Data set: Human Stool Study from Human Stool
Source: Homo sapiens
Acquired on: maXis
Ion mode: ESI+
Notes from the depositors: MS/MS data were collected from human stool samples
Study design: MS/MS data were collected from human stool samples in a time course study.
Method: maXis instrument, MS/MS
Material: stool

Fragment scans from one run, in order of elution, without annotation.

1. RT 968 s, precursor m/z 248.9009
strong (>30%): 115.959 133.970
medium (5-30%): 91.053 97.988 113.964 114.959 120.932 128.891 131.975 135.973 146.904 148.089 150.979 156.891 158.924 176.075 180.959 186.927

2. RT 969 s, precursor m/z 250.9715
strong (>30%): 115.960 133.969
medium (5-30%): 96.944 97.991 107.077 113.964 116.963 117.964 117.997 167.920 183.042 187.047 196.056 201.913 203.113 206.926 210.006 214.925

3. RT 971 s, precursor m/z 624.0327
strong (>30%): 622.029
medium (5-30%): 477.987 540.006
weak (<5%): 331.952 351.958 393.970 413.975 415.973 455.987 475.993 558.018 624.031

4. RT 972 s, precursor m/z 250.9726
strong (>30%): 115.959 133.969
medium (5-30%): 97.995 112.041 113.962 116.959 117.998 131.972 151.982 153.018 166.948 174.869 174.905 178.913 181.033 184.924 185.927 207.970

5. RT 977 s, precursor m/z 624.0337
strong (>30%): 622.029
medium (5-30%): 477.989 540.004 558.015
weak (<5%): 393.970 413.974 415.972 455.988 475.993 541.008 624.033

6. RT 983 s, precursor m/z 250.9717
strong (>30%): 115.959 133.969
medium (5-30%): 99.985 113.966 116.963 131.973 150.955 167.917 170.961 184.935 188.930 202.877 202.971 203.942 211.931 234.857 244.889 247.975

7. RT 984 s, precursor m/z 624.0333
strong (>30%): 622.028
medium (5-30%): 475.991 477.988 540.005
weak (<5%): 351.960 393.969 413.976 455.986 541.007 558.016 624.036

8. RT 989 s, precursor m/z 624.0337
strong (>30%): 622.029
medium (5-30%): 475.995 477.987 540.004 558.014
weak (<5%): 351.959 393.970 413.975 415.972 455.985 541.005 624.032

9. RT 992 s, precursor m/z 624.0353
strong (>30%): 622.029
medium (5-30%): 477.988 540.006 558.016
weak (<5%): 289.945 331.951 393.973 413.975 415.973 455.986 475.993 541.009 622.111 624.032

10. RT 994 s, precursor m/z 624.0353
strong (>30%): 622.029
medium (5-30%): 477.987 540.007
weak (<5%): 331.952 393.967 413.975 415.970 455.989 475.993 541.008 558.015 624.035

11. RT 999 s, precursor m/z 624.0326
strong (>30%): 622.029
medium (5-30%): 477.987 540.005 558.016
weak (<5%): 289.945 331.953 393.970 413.976 415.968 455.986 475.994

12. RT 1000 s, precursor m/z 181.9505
strong (>30%): 97.968 118.940
medium (5-30%): 78.961 96.935 100.932 101.949 108.961 112.971 113.966 118.922 121.072 127.947 128.947 133.954 139.988 141.970 142.998 152.975

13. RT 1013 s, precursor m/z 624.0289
strong (>30%): 622.029
medium (5-30%): 477.989 540.006
weak (<5%): 393.970 415.970 455.988 475.991 541.005 558.018 624.031

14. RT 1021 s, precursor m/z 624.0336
strong (>30%): 622.030
medium (5-30%): 477.989 540.005 558.014
weak (<5%): 331.952 351.958 353.951 393.969 413.976 415.970 455.989 475.993 624.031

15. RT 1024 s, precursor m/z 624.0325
strong (>30%): 622.029
medium (5-30%): 477.989 540.005 558.015
weak (<5%): 269.937 393.970 413.977 415.972 455.988 475.992 541.011 624.032

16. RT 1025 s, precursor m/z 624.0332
strong (>30%): 622.029
medium (5-30%): 477.988 540.005
weak (<5%): 331.951 393.970 413.976 415.972 455.983 475.994 541.006 558.016 624.035

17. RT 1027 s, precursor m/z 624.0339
strong (>30%): 622.029
medium (5-30%): 393.970 475.994 477.989 540.006 558.017
weak (<5%): 331.952 413.977 415.969 455.987 478.986 541.011 624.032

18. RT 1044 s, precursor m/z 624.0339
strong (>30%): 622.029
medium (5-30%): 477.990 540.006 558.011
weak (<5%): 331.950 351.958 393.972 413.976 415.972 455.985 475.990 541.009 624.035

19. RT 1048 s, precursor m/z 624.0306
strong (>30%): 622.030
medium (5-30%): 477.988 540.005
weak (<5%): 269.937 393.970 413.975 415.971 455.989 475.996 558.015 624.034

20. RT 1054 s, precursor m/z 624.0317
strong (>30%): 622.029
medium (5-30%): 477.987 540.006 558.018
weak (<5%): 331.954 393.972 413.977 415.971 455.987 475.993 541.007 622.120 624.032

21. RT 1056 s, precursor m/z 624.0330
strong (>30%): 622.030
medium (5-30%): 477.990 540.007 558.019
weak (<5%): 331.955 351.961 393.971 413.978 415.974 455.985 475.994 541.008 624.038

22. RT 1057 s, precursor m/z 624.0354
strong (>30%): 622.029
medium (5-30%): 475.993 477.989 540.008 558.017
weak (<5%): 269.936 287.945 289.942 331.953 351.959 393.971 413.976 415.970 455.985 541.005 624.033

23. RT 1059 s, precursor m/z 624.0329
strong (>30%): 622.029
medium (5-30%): 455.985 477.989 540.006 558.013
weak (<5%): 125.993 289.946 331.952 393.972 413.979 415.968 457.982 475.991 541.007 624.033

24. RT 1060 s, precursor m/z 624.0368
strong (>30%): 622.029
medium (5-30%): 477.988 540.006
weak (<5%): 331.950 351.961 393.967 413.980 415.973 455.988 475.995 558.018 624.033

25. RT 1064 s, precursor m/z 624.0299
strong (>30%): 622.029
medium (5-30%): 393.969 477.989 540.006
weak (<5%): 413.974 415.971 455.987 475.991 541.010 558.014 624.036

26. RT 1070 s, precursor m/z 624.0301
strong (>30%): 622.029
medium (5-30%): 477.990 540.005
weak (<5%): 331.955 393.970 413.977 455.989 475.994 558.017 624.035

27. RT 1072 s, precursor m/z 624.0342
strong (>30%): 622.030
medium (5-30%): 393.970 477.990 540.006
weak (<5%): 289.942 413.978 455.986 475.994 558.016 624.033

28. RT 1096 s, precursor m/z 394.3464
strong (>30%): 394.344
medium (5-30%): 134.095 134.118 160.988 174.989 176.064 199.027 203.107 222.059 242.088 291.079 293.924 311.162 325.145 329.176 333.159 337.225 379.309

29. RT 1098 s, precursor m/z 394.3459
strong (>30%): 394.346
medium (5-30%): 96.049 98.962 116.986 134.097 155.038 164.021 170.994 174.990 177.008 189.007 323.258 327.160 329.174 334.239 338.307 351.172 379.307

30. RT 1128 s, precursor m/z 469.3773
strong (>30%): 287.173 469.379
medium (5-30%): 183.038 189.002 199.025 288.179 289.168 329.174
weak (<5%): 100.896 107.083 116.984 145.100 177.988 197.065 209.094 252.930 270.838 305.243

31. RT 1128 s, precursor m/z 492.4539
strong (>30%): 95.086 111.078 121.013 137.013 145.074 155.081 187.034 225.102 254.250 268.012 298.354 323.308 344.879 365.156 373.293 408.783 454.315 489.454

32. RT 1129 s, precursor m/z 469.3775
strong (>30%): 287.173 469.378
medium (5-30%): 104.971 185.006 191.000 203.026 287.216 288.175 299.264 329.167 335.168 379.208 466.485 466.548
weak (<5%): 140.072 215.193 310.984 339.176

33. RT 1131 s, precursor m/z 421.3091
strong (>30%): 189.006 365.246 421.309
medium (5-30%): 130.999 145.017 149.021 155.037 156.977 170.997 173.009 174.990 184.986 185.011 187.030 195.067 199.000 243.087 359.205

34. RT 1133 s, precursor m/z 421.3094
strong (>30%): 173.012 174.991 189.009 341.192 421.309
medium (5-30%): 143.000 148.968 149.024 158.993 167.036 170.994 177.006 185.013 199.000 259.077 309.188 359.206 365.243

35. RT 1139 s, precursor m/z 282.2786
strong (>30%): 93.070 116.973 133.103 134.099 135.121 138.099 153.128 157.101 183.117 190.880 192.872 199.901 202.868 210.886 215.889 220.866 228.897 238.875

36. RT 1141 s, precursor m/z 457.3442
strong (>30%): 457.347
medium (5-30%): 107.081 135.924 155.020 168.013 171.088 174.133 188.040 189.159 200.990 202.037 221.100 221.159 287.232 301.149 343.224 350.159 411.334

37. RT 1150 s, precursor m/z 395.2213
strong (>30%): 130.998 134.097 145.015 156.978 158.995 167.036 170.994 173.010 174.990 176.983 181.051 184.985 185.011 189.004 313.168 331.176 349.188
medium (5-30%): 199.001

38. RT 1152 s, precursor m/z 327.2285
strong (>30%): 327.229
medium (5-30%): 115.963 145.014 192.874 212.880 215.888 216.157 220.867 230.879 233.904 234.903 235.896 238.885 243.884 256.894 261.895 263.890 264.884

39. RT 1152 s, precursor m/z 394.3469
strong (>30%): 155.035 158.995 170.994 173.011 174.989 176.984 184.986 185.010 189.005 331.177 394.345
medium (5-30%): 116.982 131.000 139.998 201.021 209.082 313.170 367.202

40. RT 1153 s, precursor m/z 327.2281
strong (>30%): 215.889 233.895 327.226
medium (5-30%): 192.875 202.869 210.888 217.885 220.871 222.859 228.894 234.894 235.895 243.884 245.872 251.909 261.895 263.897 279.905

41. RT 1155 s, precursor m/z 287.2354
strong (>30%): 115.963 116.970 133.101 192.872 194.870 199.140 202.867 203.884 204.862 210.882 212.878 220.869 228.893 230.888 233.896 238.884 240.873 287.236

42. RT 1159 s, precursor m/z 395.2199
strong (>30%): 170.994 174.991 184.984 185.011 189.004 199.023
medium (5-30%): 140.989 158.995 160.990 167.038 172.989 173.010 176.982 186.984 187.000 230.072 241.070 331.177

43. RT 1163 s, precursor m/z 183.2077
strong (>30%): 98.962 116.972 117.982
medium (5-30%): 84.927 94.917 97.970 99.933 105.032 118.971 119.047 120.944 123.954 125.965 126.968 135.972 139.986 142.948 143.957

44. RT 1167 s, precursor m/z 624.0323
strong (>30%): 622.031
medium (5-30%): 455.987 475.995 477.993 540.008 558.020
weak (<5%): 331.961 333.957 351.963 393.969 413.974 415.974 541.006 624.030

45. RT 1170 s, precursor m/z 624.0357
strong (>30%): 622.029
medium (5-30%): 477.987 540.007
weak (<5%): 289.948 290.932 311.949 331.952 351.963 393.971 413.978 415.972 455.988 475.994 541.008 558.019 624.034

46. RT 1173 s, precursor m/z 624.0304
strong (>30%): 622.029
medium (5-30%): 477.986 540.007
weak (<5%): 393.971 415.971 455.986 475.997 541.014 558.018 624.034

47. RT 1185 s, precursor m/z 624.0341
strong (>30%): 622.030
medium (5-30%): 477.986 540.005 558.016
weak (<5%): 393.970 415.974 455.991 475.998 622.128 624.031

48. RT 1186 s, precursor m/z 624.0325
strong (>30%): 622.029
medium (5-30%): 393.971 477.988 540.005
weak (<5%): 289.941 351.963 413.976 455.990 475.991 541.011 558.015 624.028

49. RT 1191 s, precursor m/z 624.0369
strong (>30%): 622.029
medium (5-30%): 477.989 540.005
weak (<5%): 393.969 413.976 415.972 455.981 475.991 541.010 558.020 624.035

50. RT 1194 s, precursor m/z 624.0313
strong (>30%): 622.029
medium (5-30%): 477.987 540.006 558.017
weak (<5%): 289.944 331.954 393.970 413.975 415.970 455.984 475.991 541.008

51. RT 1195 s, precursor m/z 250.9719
strong (>30%): 115.959
medium (5-30%): 113.963 114.968 115.984 117.960 120.978 132.004 133.971 134.972 152.944 174.000 186.922 188.877 189.053 204.934 205.918 210.104 224.912

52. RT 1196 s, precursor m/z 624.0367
strong (>30%): 622.030
medium (5-30%): 477.987 540.005
weak (<5%): 393.972 413.975 415.970 455.990 475.992 558.015 624.034

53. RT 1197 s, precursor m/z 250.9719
strong (>30%): 115.959 133.969
medium (5-30%): 113.963 116.963 117.959 117.997 131.977 136.871 143.908 146.976 150.913 170.960 193.034 196.020 208.878 210.917 227.072 227.942

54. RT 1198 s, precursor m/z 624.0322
strong (>30%): 622.028
medium (5-30%): 455.987 477.990 540.006 558.014
weak (<5%): 331.953 373.964 393.968 413.977 415.972 475.996 624.035
